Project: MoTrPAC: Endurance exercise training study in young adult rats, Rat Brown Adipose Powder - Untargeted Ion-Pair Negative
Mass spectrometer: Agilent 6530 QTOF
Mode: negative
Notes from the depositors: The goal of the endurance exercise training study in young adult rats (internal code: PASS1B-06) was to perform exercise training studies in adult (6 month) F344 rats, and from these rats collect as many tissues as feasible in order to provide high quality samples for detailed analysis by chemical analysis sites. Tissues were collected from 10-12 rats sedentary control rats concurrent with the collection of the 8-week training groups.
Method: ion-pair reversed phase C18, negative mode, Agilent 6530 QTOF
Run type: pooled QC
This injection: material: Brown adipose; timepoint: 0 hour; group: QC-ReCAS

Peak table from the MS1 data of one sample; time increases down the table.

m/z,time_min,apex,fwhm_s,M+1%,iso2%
796.049,13.64,2.1e3,28,-,-
574.012,13.64,1.9e3,11,-,-
701.030,13.65,4.5e3,19,-,-
632.028,13.65,3.2e3,36,-,-
694.042,13.65,3.0e3,51,-,-
674.044,13.65,2.8e3,49,-,-
748.051,13.65,2.6e3,33,-,-
762.046,13.65,2.6e3,41,-,-
428.277,13.65,2.4e3,5,-,-
808.053,13.65,2.2e3,27,-,-
782.058,13.65,2.0e3,12,-,-
865.069,13.65,1.9e3,4,-,-
661.025,13.67,3.7e3,17,-,-
731.037,13.67,3.5e3,20,-,-
571.014,13.67,3.1e3,17,-,-
620.027,13.67,2.4e3,9,-,-
436.996,13.67,2.0e3,17,-,-
622.025,13.67,2.0e3,13,-,-
362.159,13.69,7.2e3,4,-,-
359.187,13.69,6.3e3,5,-,-
601.019,13.69,3.8e3,11,-,-
699.027,13.69,3.4e3,15,-,-
430.292,13.69,3.1e3,7,-,-
551.013,13.69,3.0e3,14,-,-
459.093,13.69,2.9e3,4,-,-
519.007,13.69,2.8e3,9,-,-
826.047,13.69,2.2e3,22,-,-
854.057,13.69,2.0e3,41,-,-
820.053,13.69,1.9e3,46,-,-
391.286,13.70,8.6e3,6,27,-
451.306,13.70,5.7e3,5,34,-
641.021,13.70,3.4e3,11,-,-
597.017,13.70,2.7e3,18,-,-
698.034,13.70,2.3e3,16,-,-
806.053,13.70,2.2e3,49,-,-
816.055,13.70,2.0e3,45,-,-
475.001,13.70,1.8e3,13,-,-
838.057,13.70,1.8e3,28,-,-
868.064,13.72,4.9e3,57,-,-
593.016,13.72,2.9e3,9,56,-
778.052,13.72,2.4e3,42,-,-
798.055,13.72,2.4e3,42,-,-
720.036,13.72,2.1e3,9,-,-
760.047,13.74,3.2e3,38,-,-
352.245,13.74,2.2e3,94,-,-
804.059,13.74,2.1e3,36,-,-
840.065,13.74,2.1e3,30,-,-
870.062,13.74,2.0e3,38,-,-
503.008,13.74,1.9e3,7,-,-
754.058,13.75,2.6e3,17,-,-
561.015,13.75,2.6e3,6,-,-
763.030,13.75,2.5e3,9,-,-
790.048,13.75,2.5e3,20,-,-
788.053,13.75,2.4e3,34,-,-
712.039,13.75,2.3e3,16,-,-
772.042,13.75,2.3e3,12,-,-
682.028,13.75,2.2e3,14,-,-
666.025,13.75,2.1e3,14,-,-
795.049,13.75,2.1e3,5,-,-
844.060,13.75,1.9e3,15,-,-
376.233,13.77,8.6e3,6,-,-
515.314,13.77,5.9e3,5,38,-
621.360,13.77,4.6e3,5,-,-
398.215,13.77,3.2e3,4,-,-
539.006,13.77,2.8e3,8,-,-
445.303,13.77,2.6e3,6,-,-
577.013,13.77,2.2e3,13,-,-
782.048,13.77,1.9e3,17,-,-
624.025,13.77,1.9e3,6,-,-
525.342,13.79,5.2e3,5,50,-
141.017,13.79,5.0e3,6,-,-
796.495,13.79,4.5e3,6,56,-
782.480,13.79,4.3e3,5,36,-
651.022,13.79,3.6e3,11,52,-
63.993,13.79,3.4e3,11,-,-
643.018,13.79,3.1e3,11,-,-
712.411,13.79,3.0e3,10,-,-
740.043,13.79,2.9e3,15,-,-
580.391,13.79,2.6e3,5,-,-
557.007,13.79,2.5e3,13,-,-
231.943,13.80,7.7e3,79,-,-
581.015,13.80,2.4e3,13,-,-
822.057,13.80,1.8e3,27,-,-
323.186,13.82,5.0e3,4,-,-
669.018,13.82,2.8e3,12,-,-
826.037,13.82,2.8e3,9,-,-
753.039,13.82,2.7e3,7,-,-
525.270,13.82,2.7e3,4,-,-
780.050,13.82,2.5e3,12,-,-
585.008,13.82,2.4e3,10,-,-
527.004,13.82,2.2e3,8,-,-
840.051,13.82,2.2e3,10,-,-
686.047,13.82,2.2e3,9,-,-
569.011,13.84,2.3e3,11,-,-
558.327,13.84,2.2e3,4,-,-
832.059,13.84,1.9e3,42,-,-
732.039,13.84,1.9e3,9,-,-
595.003,13.85,2.3e3,8,-,-
742.044,13.85,2.2e3,5,-,-
796.046,13.85,2.0e3,16,-,-
496.304,13.87,6.7e3,6,27,27
801.043,13.87,1.8e3,13,-,-
1087.087,13.89,3.1e3,4,-,-
514.360,13.89,3.0e3,6,-,-
657.022,13.89,2.2e3,6,-,-
724.043,13.89,1.9e3,8,-,-
1172.074,13.90,3.8e3,7,54,-
1081.046,13.90,1.9e3,6,-,-
631.014,13.92,2.1e3,9,-,-
426.260,13.94,3.8e3,5,-,-
1039.034,13.94,2.4e3,18,-,-
780.043,13.94,2.0e3,9,-,-
681.017,13.94,1.9e3,9,-,-
468.267,13.95,2.6e3,42,-,-
911.002,13.95,2.4e3,28,-,-
1033.042,13.95,1.9e3,12,-,-
957.029,13.95,1.9e3,8,-,-
1039.227,13.95,1.8e3,13,-,-
411.249,13.97,8.3e3,6,-,-
471.265,13.97,6.2e3,15,-,-
473.220,13.97,4.9e3,15,30,-
722.042,13.97,2.2e3,8,-,-
953.042,14.00,4.5e3,57,49,-
1145.059,14.00,2.6e3,11,-,-
1089.041,14.00,2.5e3,11,-,-
1065.041,14.00,2.0e3,12,-,-
1099.054,14.00,2.0e3,16,-,-
544.278,14.00,1.9e3,17,-,-
1191.057,14.00,1.9e3,16,-,-
854.049,14.00,1.8e3,12,-,-
1122.981,14.02,4.5e3,9,-,-
100.930,14.02,2.7e3,36,-,-
1049.013,14.02,2.1e3,9,-,-
1023.017,14.02,2.1e3,9,-,-
854.018,14.02,1.9e3,8,-,-
1085.061,14.04,2.9e3,7,-,-
389.308,14.04,2.8e3,22,-,-
467.287,14.04,2.7e3,23,-,-
1193.060,14.04,2.7e3,13,56,-
1097.053,14.04,2.5e3,9,-,-
1185.052,14.04,2.4e3,15,-,-
1189.066,14.04,2.3e3,7,-,-
1071.053,14.04,2.3e3,13,-,-
1161.058,14.04,2.3e3,12,-,-
1083.044,14.04,2.2e3,14,-,-
1079.049,14.04,2.1e3,13,-,-
1121.048,14.04,2.1e3,10,-,-
1049.047,14.04,2.1e3,9,-,-
1137.055,14.04,2.0e3,16,82,-
979.044,14.04,2.0e3,9,-,-
1094.073,14.04,1.9e3,9,-,-
1035.036,14.04,1.9e3,7,-,-
161.914,14.04,1.8e3,12,-,-
1149.014,14.07,2.6e3,8,-,-
402.284,14.07,2.4e3,9,-,-
225.920,14.07,2.3e3,9,-,-
965.008,14.07,2.0e3,8,-,-
1037.992,14.10,4.9e3,9,-,-
1111.015,14.10,3.1e3,7,-,-
467.271,14.10,3.0e3,9,-,-
1113.016,14.10,3.0e3,10,-,-
1117.015,14.10,2.9e3,9,-,-
1075.010,14.10,2.4e3,7,-,-
1057.008,14.10,2.3e3,5,-,-
986.991,14.10,2.2e3,16,-,-
1168.025,14.10,2.2e3,7,-,-
1017.013,14.10,2.2e3,8,-,-
1052.027,14.10,2.0e3,7,-,-
544.262,14.10,2.0e3,9,-,-
283.254,14.10,1.9e3,10,-,-
925.001,14.10,1.9e3,8,-,-
1009.011,14.10,1.9e3,7,-,-
1124.168,14.10,1.8e3,9,-,-
1022.017,14.10,1.8e3,9,-,-
868.035,14.12,4.3e3,9,-,-
1151.001,14.12,3.3e3,29,-,-
1171.018,14.12,3.0e3,9,-,-
1129.012,14.12,3.0e3,10,-,-
1020.998,14.12,2.8e3,12,-,-
1145.014,14.12,2.7e3,10,-,-
954.220,14.12,2.0e3,9,-,-
991.004,14.12,2.0e3,11,-,-
1001.002,14.12,2.0e3,6,-,-
869.013,14.12,1.9e3,19,-,-
573.293,14.12,1.9e3,4,-,-
1086.999,14.14,3.3e3,24,-,-
1197.014,14.14,2.7e3,10,-,-
896.953,14.14,2.1e3,9,-,-
1144.031,14.14,2.0e3,11,-,-
315.239,14.15,5.3e3,5,-,-
378.233,14.15,4.8e3,5,25,-
1134.998,14.15,3.3e3,29,-,-
1159.001,14.15,3.1e3,21,-,-
1120.995,14.15,2.9e3,21,-,-
1181.004,14.15,2.9e3,5,-,-
1048.993,14.15,2.9e3,21,-,-
1012.997,14.15,2.4e3,12,-,-
944.986,14.15,1.9e3,17,-,-
868.022,14.17,4.6e3,16,-,-
1195.004,14.17,3.0e3,34,-,-
1060.991,14.17,2.8e3,24,-,-
1073.000,14.17,2.8e3,13,-,-
402.277,14.17,2.6e3,16,-,-
966.994,14.17,2.0e3,20,-,-
471.241,14.19,4.9e3,13,-,-
1176.998,14.19,3.3e3,31,-,-
1118.998,14.19,3.2e3,24,-,-
1096.997,14.19,3.1e3,28,-,-
1010.991,14.19,2.7e3,21,-,-
1039.180,14.19,2.4e3,13,-,-
1084.990,14.20,3.5e3,20,-,-
1038.988,14.20,3.5e3,20,-,-
1108.992,14.20,3.4e3,29,-,-
1088.990,14.20,3.3e3,33,-,-
1185.000,14.20,3.3e3,18,-,-
1180.998,14.20,3.3e3,23,-,-
1136.997,14.20,3.3e3,17,-,-
1175.002,14.20,3.0e3,31,-,-
1090.993,14.20,2.9e3,30,-,-
1074.989,14.20,2.9e3,16,-,-
1006.989,14.20,2.8e3,27,-,-
946.989,14.20,2.4e3,29,-,-
988.980,14.20,2.3e3,9,-,-
956.986,14.20,2.1e3,22,-,-
912.985,14.20,2.1e3,30,-,-
894.984,14.20,2.0e3,21,-,-
161.907,14.20,1.8e3,35,-,-
447.296,14.20,1.8e3,6,-,-
231.934,14.22,6.4e3,29,-,-
1122.966,14.22,5.9e3,15,-,-
132.918,14.22,5.0e3,27,-,-
283.123,14.22,5.0e3,6,-,-
553.275,14.22,4.3e3,5,-,-
1102.996,14.22,3.7e3,28,-,-
1169.000,14.22,3.6e3,20,-,-
1128.995,14.22,3.5e3,16,-,-
1130.999,14.22,3.5e3,29,93,-
1124.988,14.22,3.4e3,15,-,-
1152.997,14.22,3.4e3,22,96,-
1114.996,14.22,3.4e3,22,-,-
1146.994,14.22,3.4e3,24,-,-
1196.996,14.22,3.3e3,17,-,-
328.183,14.22,3.2e3,19,-,-
1186.998,14.22,3.1e3,30,-,-
1082.995,14.22,2.9e3,29,-,-
1191.005,14.22,2.9e3,30,-,-
1036.992,14.22,2.8e3,29,-,-
1060.008,14.22,2.7e3,40,-,-
1094.995,14.22,2.7e3,18,-,-
1034.990,14.22,2.6e3,27,-,-
467.265,14.22,2.6e3,10,-,-
984.989,14.22,2.6e3,24,-,-
1024.984,14.22,2.6e3,9,-,-
1042.991,14.22,2.5e3,16,-,-
1044.009,14.22,2.4e3,12,-,-
468.261,14.22,2.3e3,16,-,-
972.988,14.22,2.3e3,26,-,-
964.986,14.22,2.1e3,23,-,-
352.229,14.22,2.0e3,17,-,-
269.199,14.22,1.8e3,10,-,-
484.255,14.24,4.2e3,23,-,-
1144.996,14.24,3.6e3,15,-,-
1157.000,14.24,3.4e3,25,92,-
1163.002,14.24,3.2e3,29,88,102
1110.996,14.24,3.1e3,17,-,-
1126.998,14.24,3.1e3,25,-,-
1054.994,14.24,3.0e3,16,-,-
996.990,14.24,2.8e3,6,-,-
311.208,14.24,2.6e3,12,-,-
998.989,14.24,2.6e3,12,-,-
554.278,14.24,2.5e3,10,-,-
1156.021,14.24,2.5e3,10,-,-
1004.988,14.24,2.5e3,23,-,-
1044.989,14.24,2.4e3,17,-,-
1022.992,14.24,2.4e3,21,-,-
974.985,14.24,2.3e3,20,-,-
1165.872,14.24,2.0e3,17,-,-
1098.996,14.25,3.9e3,20,-,-
1116.995,14.25,3.5e3,25,91,-
1052.993,14.25,3.2e3,20,-,-
1172.012,14.25,3.1e3,20,-,-
1148.998,14.25,3.1e3,34,-,-
415.334,14.25,3.1e3,6,-,-
1188.996,14.25,3.1e3,19,-,-
1080.997,14.25,3.0e3,8,-,-
1162.016,14.25,3.0e3,14,-,-
1032.992,14.25,2.9e3,9,-,-
1067.001,14.25,2.8e3,15,-,-
1016.004,14.25,2.8e3,11,-,-
1030.990,14.25,2.7e3,29,-,-
1122.018,14.25,2.7e3,15,-,-
970.001,14.25,2.7e3,29,80,-
992.989,14.25,2.6e3,28,-,-
1062.996,14.25,2.6e3,16,-,-
1002.991,14.25,2.3e3,16,-,-
938.983,14.25,2.3e3,23,-,-
968.986,14.25,2.1e3,19,-,-
954.206,14.25,2.0e3,13,-,-
225.915,14.25,1.9e3,14,-,-
1168.010,14.27,3.8e3,19,-,-
1182.996,14.27,3.5e3,17,-,-
1092.999,14.27,3.5e3,27,78,-
1105.000,14.27,3.1e3,35,-,-
1028.993,14.27,3.1e3,20,-,-
1064.992,14.27,3.1e3,24,-,-
1113.001,14.27,3.0e3,29,-,-
1071.000,14.27,3.0e3,31,-,-
1085.003,14.27,3.0e3,9,-,-
1112.013,14.27,2.9e3,6,-,-
1124.003,14.27,2.8e3,11,-,-
1047.003,14.27,2.6e3,22,-,-
910.968,14.27,2.5e3,31,-,-
987.993,14.27,2.5e3,13,-,-
1018.003,14.27,2.4e3,16,-,-
976.984,14.27,2.3e3,8,-,-
1000.987,14.27,2.3e3,19,-,-
942.992,14.27,1.9e3,12,-,-
293.199,14.29,8.2e3,10,-,-
434.267,14.29,7.1e3,6,26,-
1110.006,14.29,3.6e3,35,-,-
1123.993,14.29,3.3e3,19,-,-
1078.996,14.29,3.2e3,23,-,-
1196.009,14.29,3.2e3,16,-,-
1148.010,14.29,3.0e3,33,-,-
1170.992,14.29,3.0e3,17,-,-
1058.996,14.29,2.9e3,32,-,-
947.999,14.29,2.8e3,38,68,-
1076.992,14.29,2.8e3,21,-,-
1050.988,14.29,2.7e3,18,-,-
1012.002,14.29,2.6e3,32,-,-
1026.991,14.29,2.5e3,26,-,-
1014.987,14.29,2.5e3,17,-,-
380.188,14.29,2.4e3,5,-,-
1154.020,14.29,2.3e3,15,-,-
943.996,14.29,2.1e3,30,-,-
939.999,14.29,2.0e3,35,-,-
915.999,14.29,1.9e3,25,-,-
950.988,14.29,1.9e3,28,-,-
1037.982,14.30,6.2e3,28,-,-
1166.009,14.30,3.4e3,35,-,-
271.215,14.30,3.4e3,7,-,-
1192.996,14.30,3.4e3,16,-,-
1034.002,14.30,3.1e3,37,99,-
1178.007,14.30,3.1e3,32,102,103
996.978,14.30,2.5e3,8,-,-
951.991,14.30,2.5e3,11,-,-
1124.151,14.30,2.4e3,14,-,-
485.257,14.30,1.9e3,14,-,-
928.987,14.30,1.9e3,24,-,-
931.984,14.30,1.9e3,13,-,-
456.286,14.32,4.5e3,8,-,-
1160.013,14.32,3.3e3,20,-,-
1136.005,14.32,3.3e3,16,-,-
1046.003,14.32,3.3e3,32,-,-
1142.997,14.32,3.2e3,20,114,-
1100.995,14.32,3.1e3,17,-,-
1007.998,14.32,3.1e3,21,-,-
1088.006,14.32,3.0e3,40,-,-
1056.005,14.32,3.0e3,20,68,-
1076.002,14.32,3.0e3,17,-,-
953.992,14.32,3.0e3,11,74,83
1042.001,14.32,2.8e3,17,-,-
1032.003,14.32,2.8e3,34,-,-
1040.990,14.32,2.7e3,20,-,-
1012.983,14.32,2.6e3,15,-,-
1008.989,14.32,2.5e3,17,100,-
918.983,14.32,2.5e3,21,75,-
975.997,14.32,2.5e3,33,-,-
972.001,14.32,2.5e3,19,-,-
962.983,14.32,2.2e3,17,-,-
541.368,14.32,2.0e3,6,-,-
825.982,14.32,2.0e3,15,-,-
266.200,14.34,5.6e3,6,-,-
572.285,14.34,5.1e3,17,49,29
391.269,14.34,4.7e3,5,-,-
451.286,14.34,4.5e3,5,-,-
1084.004,14.34,3.5e3,36,-,-
1080.004,14.34,3.5e3,21,-,-
1170.011,14.34,3.4e3,20,-,-
1072.989,14.34,3.2e3,15,-,-
1122.007,14.34,3.1e3,31,-,-
1140.995,14.34,3.1e3,21,-,-
1172.998,14.34,3.1e3,21,-,-
1086.007,14.34,3.1e3,19,-,-
1100.007,14.34,3.0e3,39,-,-
1126.009,14.34,3.0e3,32,-,-
1150.008,14.34,3.0e3,37,-,-
1015.999,14.34,2.9e3,21,-,-
1052.001,14.34,2.9e3,33,-,-
1064.003,14.34,2.8e3,37,-,-
1184.019,14.34,2.8e3,30,-,-
1046.985,14.34,2.8e3,15,-,-
994.007,14.34,2.6e3,38,-,-
963.994,14.34,2.5e3,31,-,-
1032.986,14.34,2.4e3,6,-,-
988.993,14.34,2.3e3,30,-,-
999.999,14.34,2.2e3,13,-,-
329.192,14.34,2.1e3,4,-,-
940.991,14.34,2.0e3,27,-,-
913.991,14.34,2.0e3,33,-,-
